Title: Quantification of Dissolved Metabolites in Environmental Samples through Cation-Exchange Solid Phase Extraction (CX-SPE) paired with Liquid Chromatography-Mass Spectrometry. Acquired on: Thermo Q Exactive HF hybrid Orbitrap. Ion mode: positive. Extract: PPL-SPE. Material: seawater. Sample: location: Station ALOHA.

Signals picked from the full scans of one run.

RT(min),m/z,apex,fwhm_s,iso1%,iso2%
6.45,151.098,1.7e6,4,-,-
6.45,140.082,1.6e6,4,-,-
6.45,163.098,1.5e6,4,-,-
6.45,73.077,1.3e6,4,-,-
6.45,109.076,1.3e6,4,-,-
6.45,149.082,1.3e6,4,-,-
6.45,154.098,1.2e6,4,-,-
6.45,125.082,1.1e6,11,-,-
6.45,126.103,1.1e6,4,-,-
6.45,190.109,1.1e6,4,-,-
6.45,150.103,1.1e6,4,-,-
6.45,165.114,1.0e6,4,-,-
6.45,175.098,9.6e5,5,-,-
6.45,178.109,9.5e5,5,-,-
6.45,148.087,8.8e5,4,-,-
6.45,164.093,8.8e5,5,-,-
6.45,125.071,8.7e5,4,5,-
6.45,202.109,8.6e5,6,-,-
6.45,138.103,8.5e5,4,-,-
6.45,139.098,8.0e5,4,-,-
6.45,85.077,7.7e5,4,-,-
6.45,129.102,7.4e5,4,-,-
6.45,194.104,7.2e5,7,-,-
6.45,168.113,7.1e5,4,-,-
6.45,177.114,6.8e5,4,-,-
6.45,166.098,6.4e5,4,-,-
6.45,126.066,6.2e5,4,-,-
6.45,99.092,6.1e5,4,-,-
6.45,113.071,6.1e5,4,-,-
6.45,167.093,6.1e5,4,-,-
6.45,176.093,6.0e5,7,-,-
6.45,152.082,5.9e5,4,-,-
6.45,108.056,5.7e5,4,-,-
6.45,207.124,5.5e5,4,-,-
6.45,134.071,5.4e5,4,-,-
6.45,99.056,5.3e5,4,-,-
6.45,216.124,5.1e5,4,-,-
6.45,232.119,5.1e5,4,-,-
6.45,138.066,4.9e5,4,-,-
6.45,115.087,4.9e5,4,-,-
6.45,127.087,4.8e5,4,-,-
6.45,189.114,4.7e5,4,-,-
6.45,139.087,4.6e5,4,-,-
6.45,195.124,4.5e5,4,-,-
6.45,142.098,4.2e5,4,-,-
6.45,140.118,3.7e5,8,-,-
6.45,125.108,3.6e5,4,-,-
6.45,135.067,3.5e5,7,-,-
6.45,152.118,3.5e5,5,-,-
6.45,128.082,3.5e5,4,-,-
6.45,229.119,3.4e5,4,-,-
6.45,96.056,3.4e5,4,-,-
6.45,162.103,3.3e5,4,-,-
6.45,231.135,3.3e5,4,-,-
6.45,123.092,3.3e5,4,-,-
6.45,180.113,3.3e5,5,-,-
6.45,114.067,3.3e5,4,-,-
6.45,156.077,3.2e5,4,-,-
6.45,245.115,3.1e5,6,-,-
6.45,123.056,3.0e5,4,-,-
6.45,246.135,3.0e5,4,-,-
6.45,153.077,3.0e5,5,-,-
6.45,121.076,3.0e5,4,-,-
6.45,84.056,2.9e5,4,-,-
6.45,81.045,2.7e5,445,-,-
6.45,195.088,2.6e5,6,-,-
6.45,100.087,2.6e5,4,-,-
6.45,228.123,2.5e5,7,-,-
6.45,257.150,2.4e5,4,-,-
6.45,243.135,2.4e5,4,-,-
6.45,230.140,2.4e5,4,-,-
6.45,107.061,2.4e5,4,-,-
6.45,153.102,2.3e5,4,-,-
6.45,244.119,2.3e5,4,-,-
6.45,103.087,2.3e5,4,-,-
6.45,145.097,2.3e5,5,-,-
6.45,120.056,2.3e5,4,-,-
6.45,143.118,2.1e5,4,-,-
6.45,100.051,2.1e5,5,-,-
6.45,117.066,2.1e5,4,-,-
6.45,218.140,2.1e5,4,-,-
6.60,91.030,3.0e5,5,-,-
6.84,132.102,1.1e6,17,7,-
6.86,86.097,3.5e5,16,-,-
6.93,112.087,6.1e6,4,6,-
6.93,87.092,5.3e6,4,-,-
6.93,101.071,3.9e6,4,-,-
6.93,111.092,3.6e6,4,-,-
6.93,98.072,3.4e6,4,-,-
6.93,97.077,3.3e6,4,-,-
6.93,73.077,3.2e6,4,-,-
6.93,110.072,1.4e6,4,-,-
6.93,85.077,1.2e6,4,-,-
6.93,122.072,1.2e6,4,-,-
6.93,137.082,1.1e6,5,-,-
6.93,140.082,1.1e6,4,-,-
6.93,126.103,1.0e6,4,-,-
6.93,113.108,1.0e6,4,-,-
6.93,136.087,8.6e5,4,-,-
6.93,154.098,8.2e5,4,-,-
6.93,151.098,7.8e5,4,-,-
6.93,129.102,6.9e5,4,-,-
6.93,109.076,6.9e5,4,-,-
6.93,115.087,6.0e5,4,-,-
6.93,163.098,5.7e5,4,-,-
6.93,150.103,5.3e5,4,-,-
6.93,127.087,5.2e5,4,-,-
6.93,149.082,5.1e5,4,-,-
6.93,99.092,4.9e5,4,-,-
6.93,165.114,4.8e5,4,-,-
6.93,113.071,4.8e5,4,-,-
6.93,190.109,4.5e5,4,-,-
6.93,102.067,4.5e5,4,-,-
6.93,139.098,4.4e5,5,-,-
6.93,138.103,4.3e5,4,-,-
6.93,126.066,4.2e5,4,-,-
6.93,168.113,4.2e5,4,-,-
6.93,99.056,4.1e5,7,-,-
6.93,178.109,4.1e5,4,-,-
6.93,103.087,3.9e5,4,-,-
6.93,175.098,3.8e5,4,-,-
6.93,193.109,3.7e5,6,-,-
6.93,148.087,3.5e5,4,-,-
6.93,164.093,3.5e5,5,-,-
6.93,166.098,3.5e5,4,-,-
6.93,167.093,3.2e5,5,-,-
6.93,202.109,3.1e5,5,-,-
6.93,84.056,3.1e5,4,-,-
6.93,145.097,3.0e5,6,-,-
6.93,142.098,3.0e5,4,-,-
6.93,128.082,3.0e5,4,-,-
6.93,152.082,2.9e5,4,-,-
6.93,100.087,2.8e5,6,-,-
6.93,139.087,2.7e5,4,-,-
6.93,89.071,2.6e5,4,-,-
6.93,108.056,2.5e5,4,-,-
6.93,156.077,2.4e5,4,-,-
6.93,195.124,2.3e5,4,-,-
6.93,117.066,2.3e5,4,-,-
6.93,131.082,2.3e5,6,-,-
6.93,138.066,2.3e5,4,-,-
6.93,114.067,2.3e5,4,-,-
6.93,189.114,2.1e5,4,-,-
6.93,140.118,2.1e5,4,-,-
6.93,117.103,2.1e5,6,-,-
6.93,134.071,2.1e5,5,-,-
6.96,62.061,2.2e5,96,-,-
7.03,87.092,6.8e5,4,-,-
7.09,153.077,2.4e5,22,-,-
7.15,118.123,3.0e5,21,7,-
7.23,76.076,2.7e5,19,-,-
7.26,127.073,2.2e5,156,-,-
7.28,133.099,5.9e5,17,6,-
7.31,87.094,2.7e5,18,-,-
7.39,213.123,3.2e5,229,-,-
7.42,60.058,3.0e5,239,-,-
7.46,111.092,8.3e6,4,-,-
7.46,112.087,7.2e6,4,5,3
7.46,87.092,5.2e6,4,-,-
7.46,97.077,5.1e6,4,-,-
7.46,98.072,3.3e6,4,-,-
7.46,124.087,2.9e6,4,8,-
7.46,95.061,2.7e6,259,-,-
7.46,101.071,2.4e6,4,-,-
7.46,113.108,2.3e6,5,-,-
7.46,73.077,1.9e6,4,-,-
7.46,110.072,1.8e6,4,-,-
7.46,186.124,1.6e6,122,9,-
7.46,122.072,1.4e6,4,-,-
7.46,126.103,1.4e6,4,-,-
7.46,109.076,1.3e6,4,-,-
7.46,137.082,1.1e6,6,-,-
7.46,136.087,1.1e6,4,-,-
7.46,140.082,1.1e6,4,-,-
7.46,129.102,1.0e6,4,-,-
7.46,85.077,1.0e6,4,-,-
7.46,151.098,9.5e5,4,-,-
7.46,163.098,8.7e5,4,-,-
7.46,99.092,7.6e5,4,-,-
7.46,168.113,7.5e5,5,-,-
7.46,165.114,7.3e5,4,-,-
7.46,423.183,7.2e5,233,14,8
7.46,150.103,7.2e5,4,-,-
7.46,138.103,7.0e5,4,-,-
7.46,149.082,6.7e5,4,-,-
7.46,125.071,6.3e5,4,-,-
7.46,115.087,6.2e5,4,-,-
7.46,127.087,6.0e5,4,-,-
7.46,126.066,5.8e5,4,-,-
7.46,139.098,5.8e5,5,-,-
7.46,178.109,5.7e5,4,-,-
7.46,190.108,5.5e5,4,-,-
7.46,175.098,5.2e5,5,-,-
7.46,113.071,5.0e5,4,-,-
7.46,166.098,5.0e5,4,-,-
7.46,148.087,4.7e5,4,-,-
7.46,167.093,4.6e5,5,-,-
7.46,142.098,4.6e5,4,-,-
7.46,125.108,4.3e5,4,-,-
7.46,103.087,4.2e5,4,-,-
